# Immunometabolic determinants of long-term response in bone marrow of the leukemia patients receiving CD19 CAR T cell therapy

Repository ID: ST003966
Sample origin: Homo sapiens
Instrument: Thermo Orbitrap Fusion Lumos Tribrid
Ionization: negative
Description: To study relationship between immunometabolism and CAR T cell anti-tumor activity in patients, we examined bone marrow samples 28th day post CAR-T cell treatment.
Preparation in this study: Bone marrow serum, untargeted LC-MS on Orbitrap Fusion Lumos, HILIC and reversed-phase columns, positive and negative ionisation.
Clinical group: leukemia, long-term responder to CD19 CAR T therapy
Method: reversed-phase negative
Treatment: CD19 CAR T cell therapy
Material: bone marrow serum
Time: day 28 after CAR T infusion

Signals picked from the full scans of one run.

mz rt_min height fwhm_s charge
173.926 9.76 2.1e5 6 -
413.148 9.77 6.6e5 2 -
293.212 9.77 6.3e5 3 -
502.294 9.77 5.6e5 4 -
414.147 9.77 5.4e5 5 -
537.038 9.77 3.9e5 47 -
294.982 9.77 3.6e5 25 -
575.053 9.77 3.4e5 53 -
459.046 9.77 2.2e5 7 -
475.307 9.78 9.4e5 3 -
591.028 9.78 3.2e5 35 -
555.047 9.78 3.1e5 8 -
597.056 9.78 2.6e5 10 -
423.027 9.78 2.6e5 17 -
265.010 9.78 2.6e5 7 -
878.592 9.78 2.6e5 6 -
283.080 9.79 8.2e5 3 -
516.993 9.79 2.3e5 11 -
762.508 9.79 4.3e5 46 -
792.532 9.79 3.0e5 17 -
337.239 9.82 1.2e6 2 -
295.228 9.83 5.1e5 2 -
575.034 9.83 2.7e5 6 -
205.009 9.84 2.3e5 4 -
556.326 9.86 1.3e6 3 -
383.280 9.86 4.5e5 6 -
855.660 9.86 3.3e5 35 -
525.056 9.86 3.0e5 5 -
331.020 9.86 2.4e5 2 -
746.555 9.87 9.4e5 79 -
609.038 9.87 3.2e5 10 -
775.598 9.87 2.8e5 37 -
576.204 9.88 9.4e5 2 -
557.005 9.88 2.9e5 21 -
414.983 9.88 2.4e5 6 -
265.010 9.88 2.2e5 7 -
279.233 9.89 5.1e5 2 -
361.238 9.89 2.8e5 2 -
526.996 9.89 2.7e5 5 -
424.987 9.89 2.5e5 6 -
221.155 9.90 1.3e6 3 -
481.354 9.90 8.0e5 11 -
492.346 9.90 5.7e5 13 -
595.022 9.90 3.5e5 43 -
733.551 9.90 3.2e5 36 -
587.035 9.90 2.9e5 19 -
328.904 9.90 2.6e5 11 -
579.065 9.90 2.4e5 6 -
573.018 9.91 3.1e5 6 -
327.254 9.91 3.1e5 3 -
307.019 9.91 2.6e5 21 -
395.032 9.91 2.2e5 3 -
129.936 9.92 3.1e5 34 -
575.034 9.92 2.8e5 16 -
349.238 9.93 4.6e5 12 -
270.981 9.93 2.6e5 46 -
101.934 9.93 2.0e5 4 -
493.049 9.94 2.9e5 8 -
625.050 9.95 3.1e5 8 -
197.003 9.95 2.6e5 14 -
173.926 9.95 2.5e5 7 -
337.239 9.96 1.2e6 4 -
526.294 9.96 1.1e6 2 -
178.298 9.96 6.1e5 23 -
857.609 9.96 4.9e5 82 -
816.576 9.96 3.6e5 54 -
205.009 9.96 2.5e5 18 -
194.988 9.96 2.4e5 6 -
898.578 9.96 2.3e5 11 -
314.242 9.98 1.1e6 3 -
325.239 9.98 8.9e5 8 -
570.368 9.98 2.8e5 6 -
531.047 9.98 2.5e5 7 -
685.530 9.99 3.9e5 70 -
509.345 9.99 3.0e5 12 -
342.983 9.99 2.9e5 13 -
829.646 9.99 2.2e5 11 -
419.302 10.00 6.7e5 3 -
606.303 10.00 4.8e5 5 -
743.543 10.00 4.6e5 80 -
610.246 10.00 3.8e5 3 -
528.287 10.00 3.7e5 3 -
686.246 10.00 2.6e5 2 -
504.992 10.00 2.0e5 6 -
331.020 10.01 2.5e5 5 -
395.033 10.01 2.1e5 8 -
319.228 10.02 9.4e5 2 -
457.154 10.02 6.1e5 11 -
870.548 10.02 3.6e5 50 -
770.571 10.03 4.8e5 71 -
216.990 10.03 2.5e5 5 -
265.010 10.03 2.3e5 4 -
744.555 10.04 6.7e5 71 -
335.221 10.04 5.3e5 3 -
747.562 10.04 4.4e5 72 -
619.021 10.04 2.6e5 10 -
306.982 10.04 2.1e5 4 -
832.601 10.05 9.9e5 71 1
838.597 10.05 6.1e5 88 -
812.582 10.05 5.9e5 77 -
